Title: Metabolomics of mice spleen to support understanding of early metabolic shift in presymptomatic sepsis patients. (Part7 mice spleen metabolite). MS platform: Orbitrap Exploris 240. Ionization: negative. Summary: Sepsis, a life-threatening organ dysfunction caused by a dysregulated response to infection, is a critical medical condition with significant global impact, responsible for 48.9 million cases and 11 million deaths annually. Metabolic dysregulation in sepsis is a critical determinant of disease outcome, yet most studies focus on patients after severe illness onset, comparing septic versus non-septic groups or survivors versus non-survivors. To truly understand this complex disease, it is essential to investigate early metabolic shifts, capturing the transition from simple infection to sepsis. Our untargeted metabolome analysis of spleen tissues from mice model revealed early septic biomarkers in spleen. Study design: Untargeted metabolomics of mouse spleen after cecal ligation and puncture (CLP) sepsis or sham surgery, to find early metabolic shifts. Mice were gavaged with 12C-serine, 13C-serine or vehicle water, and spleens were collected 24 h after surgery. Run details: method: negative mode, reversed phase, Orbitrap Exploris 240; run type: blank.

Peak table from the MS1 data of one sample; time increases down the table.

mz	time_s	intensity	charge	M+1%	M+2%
236.759	16	6.6e4	-	-	-
212.882	16	5.7e4	-	-	-
257.768	16	4.4e4	-	-	-
149.887	16	2.6e4	-	-	-
255.770	17	4.9e4	-	-	-
342.871	17	4.3e4	-	-	-
361.857	17	2.4e4	-	-	-
339.858	17	2.2e4	-	-	-
210.885	18	7.8e4	-	-	-
126.952	18	2.9e4	-	-	-
417.798	18	2.3e4	-	-	-
418.796	18	4.4e4	-	-	-
215.926	18	4.2e4	-	-	-
320.859	18	3.5e4	-	-	-
178.815	18	2.2e4	-	-	-
168.946	19	4.1e4	-	-	-
492.794	19	3.3e4	-	-	-
169.945	19	3.2e4	-	-	-
200.933	20	8.7e4	-	-	-
178.880	20	7.6e4	-	-	-
199.936	20	7.6e4	-	-	-
174.865	20	2.5e4	-	-	-
336.835	20	5.4e4	-	-	-
172.938	20	5.3e4	-	-	-
188.908	20	3.1e4	-	-	-
332.843	20	2.4e4	-	-	-
200.940	20	2.3e4	-	-	-
460.799	21	2.5e4	-	-	-
98.957	21	2.4e4	-	-	-
152.951	21	2.4e4	-	-	-
142.947	22	5.4e4	-	-	-
543.803	22	3.0e4	-	-	-
383.852	22	2.4e4	-	-	-
346.865	23	6.1e4	-	-	-
570.737	25	2.2e4	-	-	-
260.838	26	3.3e4	-	-	-
459.799	27	3.3e4	-	-	-
171.941	27	2.7e4	-	-	-
467.788	27	2.4e4	-	-	-
343.870	29	3.7e4	-	-	-
462.797	31	3.5e4	-	-	-
313.869	31	2.7e4	-	-	-
189.889	31	2.2e4	-	-	-
464.796	32	3.4e4	-	-	-
161.926	33	3.9e4	-	-	-
189.940	33	2.7e4	-	-	-
216.871	34	2.3e4	-	-	-
387.794	36	3.4e4	-	-	-
424.805	36	2.8e4	-	-	-
318.868	36	2.2e4	-	-	-
218.868	41	2.9e4	-	-	-
217.871	41	2.4e4	-	-	-
173.926	41	8.0e4	-	-	-
85.947	41	6.2e4	-	-	-
119.907	41	3.0e4	-	-	-
261.851	41	2.9e4	-	-	-
305.835	41	2.2e4	-	-	-
248.904	45	9.4e4	-	-	-
216.870	47	3.1e4	-	-	-
248.887	49	2.6e4	-	-	-
100.905	49	2.5e4	-	-	-
224.921	49	2.8e4	-	-	-
235.910	49	2.2e4	-	-	-
93.909	50	3.6e4	-	-	-
293.885	51	7.7e4	-	-	-
117.936	52	4.3e4	-	-	-
100.905	56	2.5e4	-	-	-
159.894	57	9.3e4	-	-	-
469.782	57	2.5e4	-	-	-
303.913	58	6.8e4	-	-	-
646.687	58	2.9e4	-	-	-
205.936	60	5.6e4	-	-	-
208.934	60	2.5e4	-	-	-
304.915	61	7.3e4	-	-	-
265.890	61	7.1e4	-	-	-
365.884	61	4.2e4	-	-	-
437.814	61	3.5e4	-	-	-
178.949	61	3.3e4	-	-	-
310.857	61	2.8e4	-	-	-
482.812	61	2.3e4	-	-	-
466.817	61	4.2e4	-	-	-
149.937	61	3.2e4	-	-	-
172.830	62	5.3e4	-	-	-
136.872	62	2.5e4	-	-	-
174.829	64	2.5e4	-	-	-
227.879	64	2.2e4	-	-	-
258.916	65	4.0e4	-	-	-
416.846	65	3.6e4	-	-	-
476.776	65	2.2e4	-	-	-
216.869	67	5.5e4	-	-	-
119.907	67	3.8e4	-	-	-
185.845	67	3.7e4	-	-	-
230.766	67	3.7e4	-	-	-
222.842	67	2.2e4	-	-	-
181.839	67	9.8e4	-	-	-
265.851	67	9.6e4	-	-	-
102.934	67	9.2e4	-	-	-
206.840	67	9.0e4	-	-	-
273.827	67	8.5e4	-	-	-
171.879	67	8.4e4	-	-	-
157.863	67	8.2e4	-	-	-
167.841	67	7.4e4	-	-	-
173.876	67	6.6e4	-	-	-
158.847	67	5.9e4	-	-	-
141.868	67	5.8e4	-	-	-
232.764	67	5.5e4	-	-	-
200.851	67	4.9e4	-	-	-
234.761	67	4.7e4	-	-	-
184.856	67	4.4e4	-	-	-
220.845	67	4.0e4	-	-	-
322.768	67	3.8e4	-	-	-
143.865	67	3.3e4	-	-	-
217.902	67	3.2e4	-	-	-
202.848	67	3.1e4	-	-	-
185.875	67	3.1e4	-	-	-
443.758	67	2.5e4	-	-	-
445.757	67	2.5e4	-	-	-
283.856	68	8.8e4	-	-	-
285.853	68	8.2e4	-	-	-
168.836	68	6.9e4	-	-	-
267.848	68	6.3e4	-	-	-
159.860	68	5.7e4	-	-	-
191.867	68	5.4e4	-	-	-
223.839	68	4.6e4	-	-	-
217.851	68	3.3e4	-	-	-
324.765	68	2.2e4	-	-	-
180.813	69	8.7e4	-	-	-
269.846	69	2.9e4	-	-	-
215.926	71	4.1e4	-	-	-
208.934	71	2.7e4	-	-	-
199.887	71	2.2e4	-	-	-
122.894	72	9.2e4	-	-	-
244.884	72	5.6e4	-	-	-
224.921	72	5.6e4	-	-	-
232.859	72	5.4e4	-	-	-
210.879	72	5.2e4	-	-	-
106.944	72	4.9e4	-	-	-
214.893	72	3.7e4	-	-	-
234.856	72	3.6e4	-	-	-
673.705	72	2.3e4	-	-	-
124.891	72	2.3e4	-	-	-
251.002	73	4.6e4	-	-	-
416.797	75	4.4e4	-	-	-
265.890	78	8.3e4	-	-	-
155.910	81	6.6e4	-	-	-
85.947	81	6.0e4	-	-	-
295.882	81	3.9e4	-	-	-
121.913	82	2.7e4	-	-	-
100.905	82	2.5e4	-	-	-
334.838	83	7.5e4	1	24	49
163.929	83	5.1e4	-	-	-
159.887	83	3.4e4	-	-	-
209.927	83	3.0e4	-	-	-
138.907	83	9.2e4	-	-	-
210.885	83	8.8e4	-	-	-
349.868	83	8.7e4	-	-	-
183.848	83	8.1e4	-	-	-
326.830	83	8.1e4	1	12	-
153.900	83	6.8e4	-	-	-
339.838	83	6.6e4	-	-	-
145.941	83	6.6e4	-	-	-
197.890	83	6.5e4	-	-	-
92.920	83	6.4e4	-	-	-
207.919	83	6.0e4	-	-	-
248.887	83	5.9e4	-	-	-
212.882	83	5.9e4	-	-	-
308.864	83	5.7e4	-	-	-
238.858	83	5.5e4	-	-	-
149.887	83	5.1e4	-	-	-
210.950	83	4.3e4	-	-	-
258.916	83	4.3e4	-	-	-
138.860	83	4.3e4	-	-	-
315.085	83	4.0e4	-	-	-
240.855	83	3.8e4	-	-	-
204.897	83	2.9e4	-	-	-
342.871	83	2.9e4	-	-	-
298.835	83	2.6e4	-	-	-
159.916	83	2.6e4	-	-	-
360.082	83	2.5e4	-	-	-
337.861	83	2.5e4	-	-	-
343.870	83	2.5e4	-	-	-
155.897	83	2.4e4	-	-	-
341.836	83	2.3e4	-	-	-
187.861	84	8.9e4	-	-	-
159.869	84	7.9e4	-	-	-
189.858	84	6.6e4	-	-	-
193.877	84	5.7e4	-	-	-
185.845	84	4.5e4	-	-	-
228.960	84	4.4e4	-	-	-
185.884	84	4.1e4	-	-	-
152.979	84	3.0e4	-	-	-
174.865	84	2.8e4	-	-	-
203.906	84	2.7e4	-	-	-
199.887	84	2.6e4	-	-	-
214.880	84	2.5e4	-	-	-
195.874	84	2.3e4	-	-	-
161.885	84	2.2e4	-	-	-
158.847	84	2.2e4	-	-	-
130.875	84	2.2e4	-	-	-
237.924	85	7.2e4	-	-	-
229.892	85	4.3e4	-	-	-
254.976	85	3.7e4	-	-	-
343.995	88	7.1e4	-	-	-
129.936	90	9.3e4	-	-	-
158.893	93	9.5e4	-	-	-
220.909	93	8.0e4	-	-	-
136.902	93	7.7e4	-	-	-
119.907	93	6.4e4	-	-	-
146.931	93	6.0e4	-	-	-
469.781	93	4.6e4	-	-	-
101.934	93	4.4e4	-	-	-
151.897	93	4.2e4	-	-	-
115.921	93	3.9e4	-	-	-
130.937	93	3.1e4	-	-	-
213.918	93	3.0e4	-	-	-
191.936	93	2.9e4	-	-	-
114.918	93	2.7e4	-	-	-
467.788	93	2.5e4	-	-	-
202.929	93	2.4e4	-	-	-
313.869	93	2.4e4	-	-	-
221.877	93	2.2e4	-	-	-
114.949	93	2.2e4	-	-	-
461.795	93	8.4e4	1	31	-
498.785	93	8.2e4	-	-	-
187.889	93	7.7e4	-	-	-
240.872	93	7.0e4	-	-	-
184.890	93	6.8e4	-	-	-
188.888	93	6.3e4	-	-	-
500.785	93	5.3e4	-	-	-
192.890	93	4.6e4	-	-	-
75.009	93	4.5e4	-	-	-
216.870	93	4.3e4	-	-	-
657.717	93	4.3e4	-	-	-
186.888	93	4.0e4	-	-	-
189.889	93	3.9e4	-	-	-
201.071	93	3.8e4	-	-	-
342.825	93	3.7e4	-	-	-
181.907	93	3.6e4	-	-	-
539.788	93	3.4e4	-	-	-
89.941	93	2.7e4	-	-	-
609.723	93	2.4e4	-	-	-
332.796	93	2.3e4	-	-	-
350.858	93	2.2e4	-	-	-
242.852	96	2.4e4	-	-	-
145.934	100	2.2e4	-	-	-
131.071	104	2.2e4	-	-	-
218.868	106	2.6e4	-	-	-
119.908	107	2.4e4	-	-	-
217.871	108	3.2e4	-	-	-
145.941	110	5.4e4	-	-	-
420.790	112	2.4e4	-	-	-
453.786	113	8.3e4	1	20	-
599.718	113	2.9e4	-	-	-
274.960	113	2.3e4	-	-	-
221.947	114	6.0e4	-	-	-
297.827	114	3.6e4	-	-	-
253.965	114	2.4e4	-	-	-
554.720	115	4.1e4	-	-	-
316.801	115	2.8e4	-	-	-
566.721	115	2.2e4	-	-	-
326.830	115	7.8e4	1	15	-
164.836	115	6.3e4	-	-	-
187.861	115	5.4e4	-	-	-
248.887	115	4.0e4	-	-	-
193.877	115	3.7e4	-	-	-
167.928	116	2.4e4	-	-	-
197.808	118	9.5e4	-	-	-
177.957	118	2.8e4	-	-	-
211.918	119	4.7e4	-	-	-
257.819	120	6.4e4	-	-	-
255.822	123	7.2e4	-	-	-
218.868	123	3.1e4	-	-	-
102.934	131	7.3e4	-	-	-
146.931	132	4.3e4	-	-	-
145.881	135	7.2e4	-	-	-
232.859	138	3.0e4	-	-	-
165.844	138	8.9e4	-	-	-
157.863	138	5.9e4	-	-	-
134.895	138	2.2e4	-	-	-
210.879	139	7.5e4	-	-	-
195.811	139	7.3e4	-	-	-
230.843	139	5.7e4	-	-	-
203.844	139	4.0e4	-	-	-
224.921	139	3.2e4	-	-	-
101.934	139	2.5e4	-	-	-
184.856	139	2.2e4	-	-	-
228.846	140	8.3e4	-	-	-
217.871	140	3.4e4	-	-	-
199.805	142	5.2e4	-	-	-
216.870	142	4.6e4	-	-	-
179.842	146	3.6e4	-	-	-
147.947	146	2.4e4	-	-	-
216.872	147	4.4e4	-	-	-
215.875	147	2.3e4	-	-	-
102.934	148	7.3e4	-	-	-
98.907	149	3.2e4	-	-	-
210.884	150	3.0e4	-	-	-
130.936	152	3.8e4	-	-	-
102.934	153	8.3e4	-	-	-
171.904	153	2.8e4	-	-	-
208.934	153	2.7e4	-	-	-
115.921	154	2.9e4	-	-	-
261.851	156	2.9e4	-	-	-
159.860	158	4.0e4	-	-	-
146.931	158	3.6e4	-	-	-
85.947	159	8.1e4	-	-	-
242.887	159	7.8e4	-	-	-
283.856	159	7.7e4	-	-	-
171.879	159	5.4e4	-	-	-
119.908	159	4.7e4	-	-	-
218.868	159	3.5e4	-	-	-
255.861	159	3.2e4	-	-	-
128.871	159	3.2e4	-	-	-
158.939	159	2.4e4	-	-	-
99.926	159	2.3e4	-	-	-
211.831	159	2.2e4	-	-	-
285.853	159	4.6e4	-	-	-
267.887	159	3.5e4	-	-	-
212.877	159	3.1e4	-	-	-
148.939	159	2.5e4	-	-	-
102.934	160	6.7e4	-	-	-
145.941	161	5.1e4	-	-	-
163.897	162	2.9e4	-	-	-
311.852	162	2.2e4	-	-	-
169.907	162	8.7e4	-	-	-
125.899	162	6.2e4	-	-	-
309.856	162	4.9e4	-	-	-
146.931	162	4.4e4	-	-	-
107.907	162	3.2e4	-	-	-
295.882	165	4.4e4	-	-	-
216.870	166	3.7e4	-	-	-
159.869	168	4.6e4	-	-	-
210.885	169	2.5e4	-	-	-
217.871	171	3.9e4	-	-	-
126.874	172	4.9e4	-	-	-
119.907	172	4.3e4	-	-	-
126.905	177	2.4e4	-	-	-
145.934	179	2.9e4	-	-	-
212.882	180	2.7e4	-	-	-
208.934	182	3.0e4	-	-	-
457.784	182	2.2e4	-	-	-
130.940	183	2.4e4	-	-	-
216.870	185	4.6e4	-	-	-
102.934	187	7.8e4	-	-	-
145.941	188	4.8e4	-	-	-
93.909	189	3.4e4	-	-	-
218.868	189	3.3e4	-	-	-
496.790	192	6.3e4	-	-	-
455.787	192	4.4e4	-	-	-
228.897	193	3.0e4	-	-	-
173.876	194	3.4e4	-	-	-
177.845	195	3.5e4	-	-	-
244.884	196	2.8e4	-	-	-
217.871	200	3.1e4	-	-	-
210.884	201	3.3e4	-	-	-
138.860	201	2.9e4	-	-	-
126.874	201	4.2e4	-	-	-
119.908	204	5.8e4	-	-	-
216.871	205	3.8e4	-	-	-
143.910	205	2.3e4	-	-	-
145.941	206	4.5e4	-	-	-
195.907	211	4.7e4	-	-	-
455.758	215	3.6e4	-	-	-
554.720	219	3.9e4	-	-	-
469.781	220	3.0e4	-	-	-
613.718	222	2.2e4	-	-	-
141.912	224	6.6e4	-	-	-
119.907	224	3.3e4	-	-	-
218.868	230	3.0e4	-	-	-
145.941	231	5.3e4	-	-	-
257.857	232	3.5e4	-	-	-
208.934	237	3.1e4	-	-	-
320.864	240	3.4e4	-	-	-
164.836	241	6.6e4	-	-	-
432.011	241	6.6e4	-	-	-
403.008	241	5.8e4	-	-	-
188.941	241	5.6e4	-	-	-
248.887	241	4.8e4	-	-	-
229.937	241	4.2e4	-	-	-
548.938	241	3.7e4	-	-	-
149.887	241	3.6e4	-	-	-
266.023	241	3.1e4	-	-	-
434.011	241	3.0e4	-	-	-
302.875	241	3.0e4	-	-	-
577.941	241	2.7e4	-	-	-
560.939	241	2.6e4	-	-	-
398.005	241	2.4e4	-	-	-
276.052	242	9.9e4	-	-	-
265.015	242	8.6e4	-	-	-
277.041	242	8.5e4	-	-	-
231.054	242	7.7e4	-	-	-
283.077	242	7.3e4	-	-	-
343.031	242	7.1e4	1	34	26
294.088	242	6.9e4	-	-	-
298.050	242	6.7e4	-	-	-
448.212	242	6.1e4	-	-	-
425.224	242	6.0e4	-	-	-
370.196	242	5.5e4	-	-	-
213.918	242	5.5e4	-	-	-
302.063	242	5.4e4	-	-	-
